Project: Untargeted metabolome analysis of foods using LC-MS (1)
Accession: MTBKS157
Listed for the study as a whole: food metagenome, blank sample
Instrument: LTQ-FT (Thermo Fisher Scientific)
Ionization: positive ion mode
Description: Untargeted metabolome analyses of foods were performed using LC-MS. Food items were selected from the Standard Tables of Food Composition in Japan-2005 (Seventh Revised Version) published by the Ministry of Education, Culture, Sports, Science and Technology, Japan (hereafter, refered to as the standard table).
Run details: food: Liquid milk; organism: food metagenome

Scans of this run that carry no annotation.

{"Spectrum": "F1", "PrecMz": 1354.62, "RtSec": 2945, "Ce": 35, "x": [456.0765,851.7420,1194.0657,1246.4052,1309.0510,1336.9569], "int": [10.31,100.00,13.39,10.10,44.19,21.07]}

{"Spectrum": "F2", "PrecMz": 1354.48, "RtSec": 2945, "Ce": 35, "x": [605.4043,628.0919,922.1781,995.7461,1050.5894,1105.2024,1183.1825], "int": [20.09,21.06,6.95,20.51,39.23,100.00,10.39]}

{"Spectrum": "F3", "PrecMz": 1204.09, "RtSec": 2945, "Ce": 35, "x": [356.9149,378.0158,403.2903,563.2296,632.6492,661.9901,675.8645,710.4853,731.5583,790.6051,808.5219,818.7155,837.7469,965.5809,976.6199,993.4084,994.2687,1021.6779,1029.5623,1073.5261,1088.5862,1105.6067,1152.3872,1167.5376,1175.6262,1177.1855,1186.1257,1186.9520], "int": [9.73,7.57,7.78,18.84,8.40,13.49,7.81,8.46,13.84,14.25,22.86,39.06,9.44,11.68,26.37,29.59,7.57,9.50,31.64,49.44,8.67,9.19,100.00,23.13,48.75,16.97,46.66,42.65]}

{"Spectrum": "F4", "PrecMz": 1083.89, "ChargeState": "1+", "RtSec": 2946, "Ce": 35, "x": [527.6320,721.6403,766.5027,816.8668,822.6555,838.2821,869.2932,920.4021,945.5078,955.6262,980.8086,985.6060,986.7512,1013.3105,1038.4965,1039.4808,1048.5371,1065.5413,1066.6824,1068.3435], "int": [26.73,23.63,7.18,54.05,35.55,67.14,37.87,8.14,18.74,43.90,9.19,51.32,64.84,17.27,23.34,81.88,31.74,36.82,100.00,34.81]}

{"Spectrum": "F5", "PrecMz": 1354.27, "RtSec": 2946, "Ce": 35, "x": [556.2910,737.3898,781.4261,893.4347,1003.5281,1098.8768,1105.6389,1144.6223,1151.7334,1193.5283,1212.8822,1250.3667,1262.6602,1264.1416,1289.8311,1326.8344], "int": [16.54,20.74,18.70,22.61,11.14,12.21,77.64,8.58,13.05,55.66,61.13,53.47,100.00,21.64,51.81,22.61]}

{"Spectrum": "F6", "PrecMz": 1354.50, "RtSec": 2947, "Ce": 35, "x": [387.1990,490.1183,644.9553,1069.9065,1098.6732,1103.9174,1267.8186,1283.7080,1336.3972], "int": [15.71,62.84,28.91,47.39,19.91,19.74,100.00,37.79,48.58]}

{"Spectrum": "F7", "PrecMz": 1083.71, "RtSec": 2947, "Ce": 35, "x": [491.4108,524.2634,555.7596,643.5285,660.2717,741.6356,805.5721,900.8590,916.2227,954.3826,985.1506,1053.2894,1065.0601], "int": [7.06,7.93,7.07,13.16,34.86,8.23,12.09,15.26,21.50,100.00,17.60,22.27,46.48]}

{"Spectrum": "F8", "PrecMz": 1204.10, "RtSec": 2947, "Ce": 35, "x": [548.0333,675.6775,711.6299,804.8260,805.7189,838.4464,874.3550,898.7855,976.7498,1007.5684,1009.5786,1021.7676,1035.1011,1078.4238,1094.7037,1101.4829,1105.0923,1125.6764,1151.5969,1152.8346,1158.5161,1168.9285,1171.5037,1177.8052,1178.8516,1181.0164,1181.6260,1186.6718], "int": [33.40,21.59,34.01,25.27,25.68,29.71,18.20,54.88,20.41,39.70,19.20,28.03,23.67,100.00,26.81,69.34,86.47,19.34,53.32,37.21,82.18,31.10,86.57,39.94,51.22,21.63,39.94,72.71]}

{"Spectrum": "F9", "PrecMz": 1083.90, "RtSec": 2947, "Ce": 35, "x": [693.4871,797.6919,810.5562,822.8463,844.1818,870.3301,1061.5684], "int": [71.19,32.74,77.83,100.00,46.29,33.62,61.72]}

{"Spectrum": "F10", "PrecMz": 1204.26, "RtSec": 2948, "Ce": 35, "x": [353.0858,421.1051,496.5991,512.4832,548.3576,572.4978,624.4254,686.3997,719.7047,735.8805,800.7444,867.8989,978.0137,993.5715,1021.8210,1061.8223,1085.4185,1091.8228,1119.8259,1130.0024,1151.5662,1157.5701,1169.1974,1172.6555,1176.8533,1185.4896,1186.8176,1191.2725], "int": [37.18,25.61,37.13,23.95,29.30,70.85,28.49,32.81,20.64,55.47,24.07,42.43,41.28,79.15,48.95,62.35,26.93,51.17,27.25,71.48,58.69,20.46,28.54,100.00,34.94,22.96,33.86,87.89]}

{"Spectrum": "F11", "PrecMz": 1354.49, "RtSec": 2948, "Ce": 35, "x": [456.9425,505.4765,625.6246,786.4974,1068.0322,1098.7686,1100.8042,1137.6715,1174.5806,1189.9884,1263.4133,1282.5596,1284.2137,1289.1887,1296.5415,1317.6372], "int": [14.29,23.56,22.00,14.15,14.20,26.00,12.83,27.61,35.40,9.00,43.41,100.00,55.37,47.80,18.15,73.14]}

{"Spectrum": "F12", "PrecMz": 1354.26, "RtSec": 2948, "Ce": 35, "x": [584.7228,703.6968,721.4417,781.3959,816.5621,920.2860,1048.1582,1197.1432,1247.7205,1263.2731,1276.1815,1280.1288,1296.7174,1303.1560,1306.1069], "int": [30.20,10.90,37.50,61.28,34.74,15.41,29.49,29.59,19.03,36.65,27.22,14.18,100.00,73.78,21.24]}

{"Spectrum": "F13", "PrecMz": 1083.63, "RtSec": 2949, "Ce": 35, "x": [539.3088,700.4113,825.6167,835.5127,847.4318,929.7319,953.7228,1021.9135,1045.4000,1056.6729,1060.3235,1066.6580], "int": [26.49,25.10,22.44,33.81,9.06,97.71,22.05,19.04,66.31,29.69,100.00,18.07]}

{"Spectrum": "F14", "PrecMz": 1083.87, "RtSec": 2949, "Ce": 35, "x": [741.6876,800.0458,909.5061,954.2601,984.9705,985.9039,991.4060,1055.6738,1064.7251], "int": [29.03,16.47,38.94,9.60,43.68,15.66,100.00,31.62,6.99]}

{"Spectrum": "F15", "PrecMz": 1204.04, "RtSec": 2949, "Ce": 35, "x": [409.0608,563.5657,618.5129,625.3289,715.8853,719.8434,748.2849,931.2107,1007.0939,1052.5184,1053.6841,1063.8910,1064.8497,1078.6868,1081.9835,1083.0433,1094.9413,1103.8719,1111.8857,1118.2888,1122.4763,1146.8167,1152.1794,1157.8608,1159.4788,1175.5503,1185.6364,1186.5686], "int": [23.93,19.15,27.08,27.29,15.61,80.91,22.61,32.84,14.66,15.08,18.73,15.38,24.26,24.16,38.96,20.73,23.93,22.77,32.69,54.69,15.38,25.10,29.52,73.73,71.68,69.04,80.96,100.00]}

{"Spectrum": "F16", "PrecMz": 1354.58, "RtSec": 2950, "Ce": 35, "x": [1262.7107,1311.0010], "int": [66.41,100.00]}

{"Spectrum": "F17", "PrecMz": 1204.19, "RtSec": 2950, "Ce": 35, "x": [339.4010,393.4100,441.2402,508.3126,536.3771,555.8021,665.6568,677.7106,726.8476,767.6990,838.8751,843.7758,858.3596,873.1992,945.9352,951.8090,965.5310,977.7109,995.8947,1064.6584,1105.6672,1106.6459,1119.8236,1151.2983,1152.5161,1176.8147,1185.7146,1186.8271], "int": [42.53,59.18,39.89,20.45,21.59,20.73,19.65,41.92,45.31,35.47,48.41,19.13,27.27,21.55,34.06,18.81,32.98,24.78,20.45,17.82,25.71,29.71,38.70,91.70,29.88,51.12,36.55,100.00]}

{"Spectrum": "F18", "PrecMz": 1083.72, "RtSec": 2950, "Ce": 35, "x": [443.9364,613.5847,742.3792,821.6134,822.3695,843.1525,935.4729,963.5793,966.1824,1025.6570,1026.7242,1052.6687,1055.8008,1059.1007,1065.4664], "int": [38.28,12.04,21.57,29.86,13.93,29.52,30.22,78.47,20.85,100.00,25.10,36.30,98.29,62.01,13.13]}

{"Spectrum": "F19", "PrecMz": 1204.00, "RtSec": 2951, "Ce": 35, "x": [489.5785,612.2033,665.6177,666.5405,672.7531,677.2539,720.5778,805.3292,856.3500,877.7849,927.8949,947.2363,981.8192,991.6649,994.3131,1004.4810,1066.3313,1067.5846,1073.6907,1077.8728,1118.7771,1136.7046,1164.4895,1166.4836,1175.2926,1176.0433,1176.7546,1186.4847], "int": [17.11,29.71,18.49,11.83,9.98,8.56,8.54,26.71,9.47,10.43,22.01,9.81,9.67,8.97,39.84,18.91,33.15,11.69,17.07,10.41,28.54,14.58,13.38,100.00,69.04,9.39,11.66,97.85]}

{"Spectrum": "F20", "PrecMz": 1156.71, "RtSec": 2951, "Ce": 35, "x": [439.2205,480.4944,510.4992,524.5775,649.9690,671.7833,697.4874,727.6436,740.4102,771.9496,792.5327,804.5820,827.5496,876.4124,902.7115,931.6735,1024.4086,1070.2596,1086.2402,1087.1296,1093.2224,1095.7495,1113.8613,1119.7646,1128.6875,1135.0698,1138.8638,1144.4290], "int": [12.52,21.41,18.98,16.50,42.11,13.67,10.25,46.24,25.27,17.31,8.78,35.52,11.74,8.89,13.88,11.79,17.29,53.27,24.48,90.43,28.05,15.94,13.68,29.96,10.53,23.82,100.00,15.09]}

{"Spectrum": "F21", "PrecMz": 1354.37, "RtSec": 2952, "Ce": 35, "x": [501.7837,781.5613,806.0854,1024.8143,1044.7886,1098.7122,1173.5144,1180.1562,1205.5096,1217.0774,1235.5710,1300.5515,1337.8590], "int": [6.41,14.95,9.94,54.39,15.65,34.52,54.10,48.05,22.29,13.11,43.90,100.00,20.58]}

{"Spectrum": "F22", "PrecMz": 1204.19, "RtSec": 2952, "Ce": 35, "x": [377.3472,384.9391,547.3633,579.3224,581.2911,636.8069,830.6093,835.5734,896.2932,898.4318,946.2378,947.5670,975.8318,1008.8616,1022.0308,1023.2791,1064.3702,1072.5461,1076.9381,1078.6006,1116.2996,1118.7695,1136.9768,1174.6808,1175.4272,1185.4547,1186.7867,1188.1727], "int": [36.52,11.75,11.63,23.52,12.65,17.33,17.69,30.54,48.12,12.34,18.04,25.49,24.01,28.12,15.98,22.40,12.01,33.64,31.18,100.00,96.83,82.76,12.02,66.75,19.60,38.57,47.56,43.24]}

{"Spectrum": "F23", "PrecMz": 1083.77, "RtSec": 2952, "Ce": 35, "x": [568.3015,596.4656,681.8804,697.6555,811.6189,840.8877,862.8567,889.4161,939.5314,952.6492,964.4333,1024.8125,1055.2354,1061.0862,1065.5884,1066.5558], "int": [18.20,13.40,25.17,10.30,100.00,20.46,25.44,31.05,22.99,13.01,15.78,63.43,61.57,37.21,55.62,65.82]}

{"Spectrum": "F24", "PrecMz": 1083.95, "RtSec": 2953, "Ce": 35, "x": [624.6219,685.0753,741.2887,783.9401,815.0505,821.3053,891.7440,928.1083,952.8112,956.7958,968.7458,985.6344,987.1135,999.7876,1032.3668,1038.7452,1042.9050,1054.5415,1059.1864,1062.9053,1065.5509,1066.7625], "int": [6.56,7.21,18.73,18.76,29.03,20.52,30.22,37.40,23.47,25.22,7.12,86.43,8.42,48.73,16.03,9.29,18.01,100.00,16.58,11.80,13.09,37.79]}

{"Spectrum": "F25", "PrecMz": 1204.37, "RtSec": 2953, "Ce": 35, "x": [511.7081,702.4269,836.6423,864.8035,865.7617,977.3871,1014.7683,1042.9801,1064.4548,1066.4819,1089.9729,1091.4336,1094.8645,1105.3042,1107.2213,1144.8236,1149.8929,1152.5593,1157.8281,1167.5112,1169.7211,1171.7990,1175.4814,1176.5936,1178.1354,1180.7854,1185.5762,1187.6970], "int": [12.51,14.07,28.42,16.74,15.08,12.88,22.38,18.08,38.16,18.38,67.48,23.44,15.82,17.37,31.37,15.05,13.45,30.91,71.34,54.10,15.32,51.86,12.21,40.84,100.00,20.69,47.63,19.87]}

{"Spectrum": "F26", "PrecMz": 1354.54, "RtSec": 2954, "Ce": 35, "x": [683.2060,1082.9456,1279.0139], "int": [23.47,100.00,56.25]}

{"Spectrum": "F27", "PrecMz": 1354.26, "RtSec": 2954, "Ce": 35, "x": [663.3212,1111.5873,1242.4214], "int": [99.95,46.02,100.00]}

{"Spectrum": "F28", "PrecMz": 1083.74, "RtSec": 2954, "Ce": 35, "x": [401.2286,410.0189,484.3336,748.0336,755.1160,791.4401,826.2751,894.8484,985.2076,985.8462,1001.0553,1004.5111,1042.0458,1055.8552,1065.5066], "int": [16.43,45.75,18.08,16.44,11.52,45.39,75.54,11.75,71.83,14.10,100.00,13.07,34.38,15.86,43.80]}

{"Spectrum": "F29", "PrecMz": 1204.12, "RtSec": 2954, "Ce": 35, "x": [396.3882,438.9149,499.5243,630.1178,652.6405,702.5619,709.3929,756.2140,877.7686,894.9041,950.3691,958.5365,983.0529,984.3040,1003.5647,1004.7465,1005.7695,1017.6614,1021.8969,1074.5057,1078.7556,1100.6978,1118.9032,1120.5875,1174.7179,1175.5308,1186.6803,1187.6976], "int": [14.18,35.42,25.54,40.58,18.43,22.83,45.61,26.54,14.72,15.91,16.06,21.73,15.59,21.83,20.54,33.52,14.97,20.40,31.71,28.83,14.83,31.35,90.92,21.31,100.00,90.87,98.05,33.98]}

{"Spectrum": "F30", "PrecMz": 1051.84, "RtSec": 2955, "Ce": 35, "x": [561.5060,565.3346,652.3545,686.6136,731.0610,782.5361,801.3398,802.1642,825.7546,881.7108,903.7534,905.6477,921.6952,922.3156,939.5133,952.8987,975.9604,983.5720,1002.3507,1007.2622,1023.8811,1033.2205,1034.0032,1034.7075,1035.8372,1037.6997,1043.0437,1043.9595], "int": [22.57,21.94,14.73,14.71,23.99,11.58,17.92,14.17,39.50,33.25,64.75,22.25,13.46,12.94,100.00,14.69,35.52,13.99,45.63,35.08,15.75,10.01,72.31,44.31,95.12,55.32,12.09,14.65]}

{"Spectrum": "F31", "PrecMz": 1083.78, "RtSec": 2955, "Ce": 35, "x": [478.2536,643.2505,713.2845,720.5695,907.8298,927.8821,952.3867,979.7722,985.3057,1003.3661,1063.7308,1065.8048], "int": [16.35,18.96,8.42,67.24,17.36,15.08,13.62,100.00,21.90,66.11,80.66,28.76]}

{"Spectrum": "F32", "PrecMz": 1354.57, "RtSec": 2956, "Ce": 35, "x": [999.4742,1014.5494,1074.2378,1143.4380,1226.1089,1240.5828,1246.8535,1257.6631], "int": [23.94,50.20,100.00,69.97,55.66,47.56,24.91,21.94]}

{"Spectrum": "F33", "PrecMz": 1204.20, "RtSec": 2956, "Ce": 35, "x": [658.2845,677.5840,691.4454,719.9479,721.5599,749.7339,760.9354,765.3649,820.4154,822.3262,862.6166,898.8636,975.8784,976.8142,994.0905,1034.5277,1073.0249,1074.8344,1118.7346,1134.1350,1134.9491,1163.5704,1168.5317,1172.3008,1172.9009,1174.6604,1175.3660,1186.6965], "int": [13.04,56.01,41.50,20.34,7.98,9.30,32.30,9.30,11.49,15.10,25.24,28.25,29.88,34.79,16.17,9.91,15.14,21.85,11.74,40.33,25.85,45.19,10.12,10.12,33.35,20.36,18.48,100.00]}

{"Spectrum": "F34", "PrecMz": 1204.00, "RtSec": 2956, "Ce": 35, "x": [422.6728,510.1484,546.2959,607.8186,620.3322,628.3824,644.6700,666.4915,719.7328,736.3398,746.5118,763.6482,862.9243,874.5281,953.8174,967.4830,1020.7821,1057.5770,1064.7778,1112.1265,1135.6998,1139.8218,1158.8318,1174.7240,1175.8096,1185.5377,1186.7380,1187.5745], "int": [7.93,11.91,8.61,28.74,27.17,25.85,30.79,11.93,8.69,14.87,18.55,13.65,88.28,7.90,28.27,7.90,28.39,26.76,16.08,22.96,69.19,10.50,40.70,21.07,19.82,100.00,33.79,5.93]}

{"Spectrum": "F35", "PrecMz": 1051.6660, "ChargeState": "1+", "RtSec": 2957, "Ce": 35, "x": [417.3687,455.0827,538.2788,573.7077,590.4259,855.5197,860.1608,875.0691,922.6462,989.7593,1018.3679,1033.6853,1034.8035,1041.0898], "int": [12.94,12.85,2.63,6.34,4.93,7.35,8.60,4.93,27.66,2.96,19.76,12.60,100.00,14.40]}

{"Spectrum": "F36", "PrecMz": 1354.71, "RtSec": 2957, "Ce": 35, "x": [743.5227,904.7609,1053.7511,1077.5757,1094.7837,1101.9727,1105.4919,1151.8885,1153.9478,1180.0308,1244.2633,1246.5150,1255.0974,1282.6488,1286.3386,1286.9718,1290.0110,1308.3706,1310.3303,1312.2744,1316.0031,1320.4080,1325.4675,1326.1575,1336.4463,1337.4623,1338.9562,1340.2821], "int": [4.93,4.50,6.06,5.32,6.51,9.61,9.42,11.00,7.85,5.06,16.59,5.69,3.62,7.64,5.86,9.63,5.36,13.68,3.25,4.94,6.91,25.02,28.34,7.52,3.39,7.48,100.00,4.69]}

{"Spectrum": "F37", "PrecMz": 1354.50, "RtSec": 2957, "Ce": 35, "x": [483.2709,581.8477,721.2673,992.6180,1094.7897,1126.0997,1143.3311,1144.3280,1156.5505,1167.0635,1251.9005,1252.9486,1274.6772,1308.9091], "int": [24.56,64.45,39.26,26.15,42.50,32.74,42.26,40.89,45.73,66.99,100.00,77.54,14.72,40.36]}

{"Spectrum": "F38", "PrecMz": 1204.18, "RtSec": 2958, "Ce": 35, "x": [426.4664,484.4328,571.6163,648.2914,720.4727,761.5665,777.6448,783.3468,805.5939,860.7501,876.6428,893.2178,946.3907,960.7488,967.9213,1024.0673,1052.5974,1073.6276,1114.1100,1118.5092,1152.9796,1156.2233,1157.7062,1159.0339,1169.7231,1175.5364,1186.4504,1193.3392], "int": [3.58,3.59,15.69,7.67,7.77,3.42,5.32,6.54,9.33,8.34,9.95,4.96,6.16,7.62,4.40,18.29,20.68,43.70,26.93,27.51,10.85,39.89,34.69,16.25,6.39,6.42,100.00,13.39]}

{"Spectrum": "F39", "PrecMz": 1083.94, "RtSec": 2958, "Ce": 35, "x": [503.1756,743.5450,955.6056,985.3896,991.1278,1007.7716,1066.7009,1067.3213], "int": [7.50,47.39,19.86,13.83,40.70,29.57,100.00,22.47]}

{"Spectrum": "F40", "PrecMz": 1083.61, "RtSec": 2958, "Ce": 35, "x": [672.6132,744.3400,864.3999,894.8096,907.5747,1034.1475], "int": [25.00,8.48,41.09,100.00,37.67,30.91]}

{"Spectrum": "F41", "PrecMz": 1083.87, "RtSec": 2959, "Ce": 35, "x": [530.5782,706.7121,804.5646,845.5813,955.8625,960.6417,985.2014,990.0060,1001.9448,1031.3442,1038.2070,1050.8540,1055.9204,1065.7708,1066.5972], "int": [17.24,21.25,19.40,37.38,9.75,43.33,17.77,10.07,14.27,28.93,31.30,11.59,6.54,100.00,19.96]}

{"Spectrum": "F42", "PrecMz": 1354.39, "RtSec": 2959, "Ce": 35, "x": [656.6735,708.1474,833.3176,911.4370,1093.6469,1094.8113,1196.5872,1230.6240,1231.2848,1247.9463,1262.7542,1311.5364,1323.2958], "int": [7.01,21.78,13.96,47.80,24.67,38.28,50.83,8.81,40.50,13.18,100.00,63.77,29.74]}

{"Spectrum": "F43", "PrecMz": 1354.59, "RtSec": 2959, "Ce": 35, "x": [503.5656,656.6266,1127.5946,1158.0632,1228.8916,1334.1248], "int": [26.66,30.91,11.88,100.00,84.13,21.69]}

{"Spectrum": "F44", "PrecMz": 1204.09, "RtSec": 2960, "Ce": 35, "x": [372.3043,441.3629,524.3856,607.3096,625.0408,720.6049,748.8184,777.4581,787.6324,852.6268,930.3959,994.9371,1045.3052,1046.1512,1074.0646,1079.3120,1082.8459,1117.9834,1118.9427,1131.1519,1155.4674,1159.9548,1160.8252,1173.4622,1175.0841,1184.7893,1185.7068,1186.6907], "int": [20.75,57.18,23.03,61.82,20.57,35.28,13.87,48.24,17.58,15.34,14.43,52.29,43.97,37.30,27.83,55.96,44.26,77.10,55.47,37.87,66.60,19.58,37.33,15.33,83.64,100.00,85.60,30.79]}

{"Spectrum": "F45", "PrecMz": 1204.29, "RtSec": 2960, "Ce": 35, "x": [610.8500,666.7784,674.0916,679.8489,685.5704,728.2800,753.4497,777.5458,865.6123,975.5717,992.9131,1003.2959,1017.8262,1058.0927,1063.9359,1073.7847,1075.8486,1079.2688,1102.9974,1141.6151,1151.6995,1167.7803,1168.7858,1175.9360,1178.1482,1185.5459,1186.4683,1187.6594], "int": [15.22,16.54,20.15,11.07,10.95,11.98,21.70,12.32,39.18,14.93,13.96,8.44,50.39,18.54,26.42,29.20,9.83,82.52,45.04,23.06,26.32,8.47,23.16,73.10,100.00,12.60,19.09,13.45]}

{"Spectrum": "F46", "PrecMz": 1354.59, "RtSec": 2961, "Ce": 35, "x": [574.9635,782.2869,1254.6906], "int": [35.21,100.00,47.90]}

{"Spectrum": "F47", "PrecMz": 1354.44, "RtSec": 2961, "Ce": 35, "x": [832.0311,1141.9241,1185.4443,1318.0581], "int": [24.05,20.86,100.00,14.34]}

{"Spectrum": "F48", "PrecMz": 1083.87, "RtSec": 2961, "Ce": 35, "x": [376.9728,577.4020,628.1966,724.9722,903.7310,985.5974,995.5421,1011.4828], "int": [21.53,56.15,20.75,24.21,100.00,73.49,54.10,44.12]}

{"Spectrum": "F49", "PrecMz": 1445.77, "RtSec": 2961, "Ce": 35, "x": [536.4922,684.5311,898.5842,1122.8300,1226.7555,1235.0466,1265.8563,1282.5656,1351.3967,1416.5455,1417.7863,1427.9603], "int": [23.41,8.59,15.36,31.42,83.79,24.55,8.59,11.86,65.23,68.75,100.00,36.84]}

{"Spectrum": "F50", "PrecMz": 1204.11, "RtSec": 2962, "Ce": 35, "x": [423.4089,481.1501,564.4955,625.4657,687.5292,734.1188,797.8896,837.8313,883.5468,898.3569,944.0569,993.7512,1003.4949,1009.6276,1017.9603,1035.9067,1056.3988,1072.3723,1099.7192,1105.4170,1119.3647,1151.6655,1172.4443,1175.2988,1184.3281,1184.9850,1185.7792,1189.7021], "int": [22.41,21.22,38.40,27.32,30.05,25.22,35.50,28.78,62.79,49.46,46.73,32.50,21.19,45.19,47.17,27.86,22.53,31.86,90.92,33.91,26.46,44.26,29.49,100.00,76.37,70.56,60.89,43.31]}

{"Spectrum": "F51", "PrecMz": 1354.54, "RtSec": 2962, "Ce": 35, "x": [599.3569,1173.9462,1203.2526,1255.9956,1263.1388,1335.9250], "int": [3.37,29.66,48.97,20.76,100.00,10.57]}
